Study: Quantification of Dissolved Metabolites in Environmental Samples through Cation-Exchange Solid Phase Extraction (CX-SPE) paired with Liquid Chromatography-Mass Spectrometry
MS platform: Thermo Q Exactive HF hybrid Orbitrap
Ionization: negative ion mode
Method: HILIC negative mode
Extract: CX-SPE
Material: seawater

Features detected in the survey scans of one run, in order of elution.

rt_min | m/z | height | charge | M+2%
7.93 | 66.009 | 1.2e5 | - | -
7.93 | 190.073 | 7.9e4 | - | -
7.93 | 174.078 | 4.8e4 | - | -
7.93 | 84.019 | 4.4e4 | - | -
7.93 | 100.003 | 4.3e4 | - | -
7.93 | 123.019 | 3.9e4 | - | -
7.94 | 65.013 | 2.7e5 | - | -
7.94 | 122.035 | 1.2e5 | - | -
7.94 | 65.997 | 1.1e5 | - | -
7.94 | 173.083 | 9.5e4 | - | -
7.94 | 203.093 | 4.5e4 | - | -
7.94 | 108.039 | 4.0e4 | - | -
7.96 | 114.935 | 2.9e5 | - | -
7.96 | 366.036 | 4.4e4 | - | -
7.96 | 241.218 | 4.2e4 | - | -
7.96 | 377.984 | 4.0e4 | - | -
7.96 | 164.082 | 3.9e4 | - | -
7.99 | 108.995 | 4.4e4 | - | -
7.99 | 99.044 | 4.3e4 | - | -
7.99 | 136.936 | 3.6e4 | - | -
8.01 | 194.906 | 9.5e4 | - | -
8.01 | 212.131 | 7.0e4 | - | -
8.01 | 256.029 | 4.9e4 | - | -
8.01 | 88.987 | 4.0e4 | - | -
8.01 | 229.072 | 3.7e4 | - | -
8.01 | 173.035 | 3.7e4 | - | -
8.02 | 313.932 | 7.5e4 | - | -
8.02 | 560.876 | 4.4e4 | - | -
8.02 | 215.010 | 4.3e4 | - | -
8.02 | 257.240 | 3.7e4 | - | -
8.04 | 212.020 | 7.1e4 | - | -
8.04 | 94.963 | 4.1e4 | - | -
8.05 | 286.912 | 1.8e5 | - | -
8.05 | 167.053 | 1.7e5 | - | -
8.05 | 225.089 | 5.6e4 | - | -
8.05 | 200.986 | 4.7e4 | - | -
8.10 | 118.050 | 6.3e4 | - | -
8.10 | 93.045 | 5.5e4 | - | -
8.10 | 127.896 | 3.7e4 | - | -
8.12 | 146.965 | 1.3e5 | - | -
8.12 | 292.892 | 5.9e4 | - | -
8.12 | 234.922 | 5.6e4 | - | -
8.12 | 207.050 | 3.9e4 | - | -
8.12 | 226.010 | 3.9e4 | - | -
8.13 | 137.035 | 1.2e5 | - | -
8.13 | 102.055 | 1.2e5 | - | -
8.13 | 233.924 | 6.7e4 | - | -
8.13 | 227.112 | 6.3e4 | - | -
8.13 | 310.902 | 5.8e4 | - | -
8.13 | 216.089 | 5.8e4 | - | -
8.13 | 94.996 | 5.0e4 | - | -
8.13 | 164.046 | 4.1e4 | - | -
8.13 | 166.093 | 4.0e4 | - | -
8.15 | 471.943 | 3.7e4 | - | -
8.16 | 209.934 | 4.8e4 | - | -
8.19 | 61.115 | 1.7e5 | - | -
8.19 | 189.983 | 5.9e4 | - | -
8.21 | 61.002 | 2.1e5 | - | -
8.21 | 167.053 | 1.3e5 | - | -
8.21 | 190.001 | 8.2e4 | - | -
8.23 | 201.113 | 1.5e5 | - | -
8.26 | 61.036 | 7.8e4 | - | -
8.26 | 101.035 | 5.1e4 | - | -
8.26 | 220.766 | 4.7e4 | - | -
8.27 | 163.896 | 1.0e5 | - | -
8.27 | 253.884 | 9.4e4 | - | -
8.27 | 144.975 | 8.8e4 | - | -
8.27 | 167.851 | 7.9e4 | - | -
8.27 | 212.018 | 7.4e4 | - | -
8.27 | 136.877 | 5.3e4 | - | -
8.27 | 256.879 | 5.3e4 | - | -
8.27 | 410.837 | 5.1e4 | - | -
8.29 | 182.825 | 2.8e5 | - | -
8.29 | 292.005 | 1.4e5 | - | -
8.29 | 169.849 | 1.2e5 | - | -
8.29 | 303.887 | 1.2e5 | - | -
8.29 | 255.882 | 9.9e4 | - | -
8.29 | 138.019 | 7.5e4 | - | -
8.29 | 257.734 | 6.3e4 | - | -
8.29 | 152.046 | 4.6e4 | - | -
8.29 | 392.820 | 4.1e4 | - | -
8.29 | 140.046 | 3.8e4 | - | -
8.30 | 180.827 | 1.5e5 | - | -
8.30 | 184.822 | 1.4e5 | - | -
8.30 | 259.732 | 7.5e4 | - | -
8.30 | 305.680 | 6.4e4 | - | -
8.30 | 269.961 | 3.9e4 | - | -
8.32 | 303.682 | 1.1e5 | - | -
8.32 | 222.765 | 9.3e4 | - | -
8.32 | 301.684 | 7.7e4 | - | -
8.32 | 212.132 | 6.8e4 | - | -
8.32 | 95.984 | 4.7e4 | - | -
8.33 | 334.857 | 4.2e4 | - | -
8.33 | 82.960 | 4.0e4 | - | -
8.35 | 290.007 | 1.2e5 | - | -
8.35 | 301.889 | 1.1e5 | - | -
8.35 | 165.894 | 9.8e4 | - | -
8.37 | 136.051 | 2.1e5 | - | -
8.37 | 119.060 | 6.2e4 | - | -
8.37 | 108.039 | 5.0e4 | - | -
8.37 | 178.054 | 4.5e4 | - | -
8.37 | 233.155 | 4.5e4 | - | -
8.38 | 61.017 | 6.3e4 | - | -
8.40 | 178.815 | 9.6e4 | - | -
8.40 | 138.875 | 4.1e4 | - | -
8.41 | 116.071 | 1.2e5 | - | -
8.41 | 133.065 | 3.8e4 | - | -
8.43 | 207.050 | 4.2e4 | - | -
8.43 | 265.148 | 4.1e4 | - | -
8.43 | 337.331 | 3.7e4 | - | -
8.44 | 310.130 | 4.6e4 | - | -
8.46 | 195.051 | 1.8e5 | - | -
8.46 | 87.019 | 4.2e4 | - | -
8.46 | 226.010 | 3.9e4 | - | -
8.48 | 61.027 | 6.5e4 | - | -
8.48 | 227.114 | 5.5e4 | - | -
8.48 | 119.946 | 3.9e4 | - | -
8.49 | 172.992 | 4.0e4 | - | -
8.51 | 116.959 | 5.2e4 | - | -
8.51 | 94.962 | 4.8e4 | - | -
8.52 | 124.121 | 2.6e5 | - | -
8.52 | 61.002 | 1.5e5 | - | -
8.52 | 560.876 | 4.7e4 | - | -
8.55 | 66.009 | 1.5e5 | - | -
8.55 | 135.067 | 1.0e5 | - | -
8.55 | 202.073 | 9.4e4 | - | -
8.55 | 84.019 | 6.0e4 | - | -
8.55 | 225.089 | 6.0e4 | - | -
8.55 | 160.051 | 5.9e4 | - | -
8.55 | 191.093 | 5.1e4 | - | -
8.55 | 69.008 | 4.2e4 | - | -
8.55 | 228.089 | 4.1e4 | - | -
8.55 | 123.115 | 3.9e4 | - | -
8.55 | 139.051 | 3.7e4 | - | -
8.57 | 168.030 | 3.6e4 | - | -
8.58 | 108.019 | 8.4e4 | - | -
8.58 | 162.078 | 6.1e4 | - | -
8.58 | 89.013 | 5.6e4 | - | -
8.58 | 164.082 | 4.8e4 | - | -
8.58 | 133.059 | 4.2e4 | - | -
8.58 | 198.954 | 3.7e4 | - | -
8.60 | 152.002 | 3.0e5 | - | -
8.60 | 149.046 | 7.6e4 | - | -
8.62 | 227.093 | 1.0e5 | - | -
8.62 | 151.025 | 4.3e4 | - | -
8.65 | 140.046 | 4.3e4 | - | -
8.65 | 215.010 | 4.2e4 | - | -
8.66 | 84.027 | 4.0e4 | - | -
8.68 | 395.091 | 4.7e4 | - | -
8.68 | 78.973 | 4.7e4 | - | -
8.69 | 174.954 | 2.2e5 | - | -
8.69 | 155.946 | 1.6e5 | - | -
8.69 | 272.019 | 1.5e5 | - | -
8.69 | 156.944 | 9.2e4 | - | -
8.69 | 183.992 | 6.9e4 | - | -
8.69 | 211.277 | 6.0e4 | - | -
8.69 | 560.876 | 5.9e4 | - | -
8.69 | 110.939 | 3.6e4 | - | -
8.71 | 153.039 | 2.7e5 | - | -
8.71 | 167.053 | 1.7e5 | - | -
8.71 | 146.965 | 1.2e5 | - | -
8.71 | 188.939 | 9.4e4 | - | -
8.73 | 147.067 | 1.6e5 | - | -
8.73 | 66.009 | 1.0e5 | - | -
8.73 | 183.067 | 5.2e4 | - | -
8.73 | 136.862 | 4.5e4 | - | -
8.73 | 174.078 | 4.4e4 | - | -
8.74 | 127.896 | 3.8e4 | - | -
8.76 | 227.057 | 5.3e4 | - | -
8.76 | 171.102 | 5.0e4 | - | -
8.77 | 139.981 | 8.5e4 | - | -
8.77 | 227.111 | 6.2e4 | - | -
8.79 | 116.034 | 9.4e4 | - | -
8.79 | 257.240 | 3.7e4 | - | -
8.80 | 79.956 | 2.5e5 | - | -
8.82 | 136.936 | 4.9e4 | - | -
8.83 | 217.108 | 8.6e4 | - | -
8.83 | 166.957 | 7.9e4 | - | -
8.83 | 212.132 | 6.6e4 | - | -
8.83 | 94.997 | 5.6e4 | - | -
8.85 | 61.017 | 8.8e4 | - | -
8.88 | 120.959 | 1.9e5 | - | -
8.88 | 105.018 | 6.4e4 | - | -
8.88 | 100.003 | 4.3e4 | - | -
8.88 | 311.952 | 4.0e4 | - | -
8.90 | 214.080 | 2.6e5 | - | -
8.90 | 312.012 | 1.0e5 | - | -
8.90 | 212.017 | 7.5e4 | - | -
8.90 | 310.902 | 6.1e4 | - | -
8.90 | 174.961 | 5.8e4 | - | -
8.90 | 61.005 | 5.4e4 | - | -
8.90 | 159.968 | 4.6e4 | - | -
8.90 | 139.975 | 4.0e4 | - | -
8.90 | 224.093 | 3.9e4 | - | -
8.91 | 194.906 | 1.1e5 | - | -
8.91 | 162.959 | 9.0e4 | - | -
8.91 | 113.060 | 8.7e4 | - | -
8.91 | 125.899 | 7.5e4 | - | -
8.91 | 95.984 | 4.4e4 | - | -
8.91 | 238.128 | 3.9e4 | - | -
8.94 | 228.932 | 5.9e4 | - | -
8.96 | 229.072 | 4.7e4 | - | -
8.97 | 194.940 | 8.5e4 | - | -
8.99 | 117.091 | 4.9e4 | - | -
9.01 | 233.155 | 3.7e4 | - | -
9.04 | 225.089 | 3.0e5 | - | -
9.04 | 185.083 | 2.9e5 | - | -
9.04 | 216.089 | 2.8e5 | - | -
9.04 | 256.086 | 2.8e5 | - | -
9.04 | 187.062 | 2.8e5 | - | -
9.04 | 108.056 | 2.7e5 | - | -
9.04 | 134.071 | 2.7e5 | - | -
9.04 | 161.046 | 2.4e5 | - | -
9.04 | 160.051 | 2.4e5 | - | -
9.04 | 119.024 | 2.4e5 | - | -
9.04 | 156.996 | 2.3e5 | - | -
9.04 | 93.008 | 2.2e5 | - | -
9.04 | 122.967 | 2.2e5 | 1 | -
9.04 | 190.073 | 2.2e5 | - | -
9.04 | 84.019 | 2.2e5 | - | -
9.04 | 133.040 | 2.1e5 | - | -
9.04 | 97.040 | 2.1e5 | - | -
9.04 | 111.055 | 2.1e5 | - | -
9.04 | 201.078 | 2.1e5 | - | -
9.04 | 173.046 | 2.0e5 | - | -
9.04 | 210.078 | 2.0e5 | - | -
9.04 | 158.046 | 1.9e5 | - | -
9.04 | 96.056 | 1.9e5 | - | -
9.04 | 135.055 | 1.9e5 | - | -
9.04 | 174.078 | 1.8e5 | - | -
9.04 | 183.067 | 1.8e5 | - | -
9.04 | 158.072 | 1.8e5 | - | -
9.04 | 137.035 | 1.8e5 | - | -
9.04 | 67.029 | 1.8e5 | - | -
9.04 | 228.089 | 1.7e5 | - | -
9.04 | 191.093 | 1.7e5 | - | -
9.04 | 165.078 | 1.7e5 | - | -
9.04 | 152.046 | 1.7e5 | - | -
9.04 | 193.073 | 1.6e5 | - | -
9.04 | 78.918 | 1.6e5 | - | -
9.04 | 239.105 | 1.6e5 | - | -
9.04 | 125.035 | 1.6e5 | - | -
9.04 | 127.050 | 1.6e5 | - | -
9.04 | 146.035 | 1.5e5 | - | -
9.04 | 199.073 | 1.5e5 | - | -
9.04 | 80.916 | 1.5e5 | - | -
9.04 | 204.089 | 1.4e5 | - | -
9.04 | 116.024 | 1.4e5 | - | -
9.04 | 104.024 | 1.4e5 | - | -
9.04 | 72.992 | 1.4e5 | - | -
9.04 | 164.046 | 1.4e5 | - | -
9.04 | 200.057 | 1.4e5 | - | -
9.04 | 162.078 | 1.4e5 | - | -
9.04 | 161.083 | 1.3e5 | - | -
9.04 | 113.035 | 1.3e5 | - | -
9.04 | 203.093 | 1.3e5 | - | -
9.04 | 117.019 | 1.3e5 | - | -
9.04 | 211.074 | 1.2e5 | - | -
9.04 | 243.100 | 1.2e5 | - | -
9.04 | 154.061 | 1.2e5 | - | -
9.04 | 164.082 | 1.2e5 | - | -
9.04 | 99.055 | 1.2e5 | - | -
9.04 | 89.013 | 1.2e5 | - | -
9.04 | 139.051 | 1.1e5 | - | -
9.04 | 116.928 | 1.1e5 | - | -
9.04 | 191.057 | 1.1e5 | - | -
9.04 | 169.053 | 1.0e5 | - | -
9.04 | 215.093 | 1.0e5 | - | -
9.04 | 112.040 | 1.0e5 | - | -
9.04 | 199.062 | 9.9e4 | - | -
9.04 | 237.089 | 9.9e4 | - | -
9.04 | 119.034 | 9.4e4 | - | -
9.04 | 110.071 | 9.3e4 | - | -
9.04 | 98.035 | 9.3e4 | - | -
9.04 | 188.093 | 9.1e4 | - | -
9.04 | 135.029 | 8.8e4 | - | -
9.04 | 119.060 | 8.7e4 | - | -
9.04 | 126.030 | 8.4e4 | - | -
9.04 | 224.094 | 8.3e4 | - | -
9.04 | 228.070 | 8.3e4 | - | -
9.04 | 95.060 | 8.0e4 | - | -
9.04 | 172.991 | 7.8e4 | - | -
9.04 | 115.029 | 6.9e4 | - | -
9.04 | 155.045 | 6.3e4 | - | -
9.04 | 203.057 | 5.3e4 | - | -
9.04 | 84.990 | 4.9e4 | - | -
9.04 | 100.960 | 4.8e4 | - | -
9.04 | 93.017 | 4.1e4 | - | -
9.04 | 61.010 | 3.7e4 | - | -
9.05 | 65.997 | 1.4e5 | - | -
9.05 | 123.019 | 6.4e4 | - | -
9.05 | 84.027 | 4.5e4 | - | -
9.07 | 124.001 | 4.6e4 | - | -
9.08 | 61.001 | 2.7e5 | - | -
9.08 | 116.071 | 3.7e4 | - | -
9.10 | 127.075 | 9.9e4 | - | -
9.10 | 292.892 | 7.4e4 | - | -
9.10 | 176.997 | 7.4e4 | - | -
9.10 | 198.954 | 3.8e4 | - | -
9.11 | 473.283 | 3.9e4 | - | -
9.11 | 537.213 | 3.8e4 | - | -
9.13 | 61.027 | 7.5e4 | - | -
9.13 | 230.013 | 5.2e4 | - | -
9.15 | 268.902 | 9.4e4 | - | -
9.16 | 290.906 | 4.2e4 | - | -
9.16 | 94.040 | 4.1e4 | - | -
9.18 | 346.872 | 9.8e4 | - | -
9.19 | 364.890 | 1.3e5 | 1 | 52
9.21 | 114.935 | 2.0e5 | - | -
9.21 | 289.909 | 6.8e4 | - | -
9.24 | 287.912 | 1.5e5 | - | -
9.24 | 157.025 | 4.2e4 | - | -
9.26 | 171.831 | 2.6e5 | - | -
9.26 | 93.044 | 1.2e5 | - | -
9.26 | 125.096 | 4.0e4 | - | -
9.27 | 336.899 | 1.0e5 | - | -
9.27 | 310.130 | 5.1e4 | - | -
9.27 | 191.019 | 4.0e4 | - | -
9.29 | 61.017 | 7.4e4 | - | -
9.30 | 211.931 | 1.9e5 | - | -
9.30 | 174.067 | 3.9e4 | - | -
9.32 | 132.029 | 6.6e4 | - | -
9.32 | 152.883 | 6.5e4 | - | -
9.32 | 229.072 | 6.3e4 | - | -
9.32 | 328.169 | 3.9e4 | - | -
9.32 | 108.901 | 3.7e4 | - | -
9.33 | 257.939 | 2.1e5 | - | -
9.33 | 177.981 | 1.8e5 | - | -
9.33 | 121.099 | 1.2e5 | - | -
9.33 | 215.056 | 1.2e5 | - | -
9.33 | 417.180 | 9.1e4 | - | -
9.33 | 259.936 | 8.4e4 | - | -
9.33 | 132.953 | 7.7e4 | - | -
9.33 | 150.886 | 7.1e4 | - | -
9.33 | 173.828 | 6.9e4 | - | -
9.33 | 135.894 | 5.8e4 | - | -
9.33 | 250.050 | 5.6e4 | - | -
9.33 | 61.010 | 4.1e4 | - | -
9.35 | 140.071 | 3.0e5 | 1 | -
9.35 | 70.945 | 2.7e5 | - | -
9.35 | 225.026 | 2.0e5 | - | -
9.35 | 223.029 | 1.9e5 | - | -
9.35 | 72.942 | 1.9e5 | - | -
9.35 | 128.998 | 1.8e5 | - | -
9.35 | 130.956 | 1.7e5 | - | -
9.35 | 312.909 | 1.7e5 | - | -
9.35 | 67.029 | 1.6e5 | - | -
9.35 | 330.919 | 1.6e5 | - | -
9.35 | 130.995 | 1.3e5 | - | -
9.35 | 212.928 | 1.3e5 | - | -
9.35 | 227.023 | 7.9e4 | - | -
9.35 | 314.906 | 7.6e4 | - | -
9.35 | 332.916 | 7.4e4 | - | -
9.35 | 258.921 | 7.3e4 | - | -
9.35 | 329.125 | 7.2e4 | - | -
9.35 | 243.088 | 6.7e4 | - | -
9.35 | 311.912 | 5.7e4 | - | -
9.35 | 170.833 | 4.4e4 | - | -
9.37 | 136.862 | 1.5e5 | - | -
9.37 | 136.891 | 1.4e5 | - | -
9.37 | 304.016 | 1.3e5 | - | -
9.37 | 87.008 | 1.2e5 | - | -
9.37 | 306.013 | 9.9e4 | - | -
9.37 | 212.016 | 4.8e4 | - | -
9.37 | 97.977 | 4.7e4 | - | -
9.37 | 110.975 | 3.9e4 | - | -
9.38 | 189.078 | 2.9e5 | - | -
9.38 | 160.062 | 2.7e5 | - | -
9.38 | 172.062 | 2.6e5 | - | -
9.38 | 179.057 | 2.6e5 | - | -
9.38 | 74.961 | 2.6e5 | - | -
9.38 | 162.067 | 2.6e5 | - | -
9.38 | 202.073 | 2.3e5 | - | -
9.38 | 146.072 | 2.2e5 | - | -
9.38 | 225.089 | 2.1e5 | - | -
9.38 | 144.056 | 2.1e5 | - | -
9.38 | 216.089 | 2.0e5 | - | -
9.38 | 84.019 | 1.9e5 | - | -
9.38 | 199.007 | 1.8e5 | - | -
9.38 | 185.083 | 1.7e5 | - | -
9.38 | 183.067 | 1.6e5 | - | -
9.38 | 160.051 | 1.6e5 | - | -
9.38 | 201.077 | 1.6e5 | - | -
9.38 | 108.056 | 1.5e5 | - | -
9.38 | 249.970 | 1.5e5 | - | -
9.38 | 178.062 | 1.4e5 | - | -
9.38 | 210.078 | 1.4e5 | - | -
9.38 | 191.093 | 1.3e5 | - | -
9.38 | 158.072 | 1.3e5 | - | -
9.38 | 134.071 | 1.3e5 | - | -
9.38 | 193.073 | 1.3e5 | - | -
9.38 | 152.046 | 1.2e5 | - | -
9.38 | 116.024 | 1.2e5 | - | -
9.38 | 239.105 | 1.2e5 | - | -
9.38 | 151.062 | 1.1e5 | - | -
9.38 | 205.073 | 1.1e5 | - | -
9.38 | 226.010 | 1.1e5 | - | -
9.38 | 76.958 | 1.1e5 | - | -
9.38 | 204.089 | 1.1e5 | - | -
9.38 | 211.074 | 1.0e5 | - | -
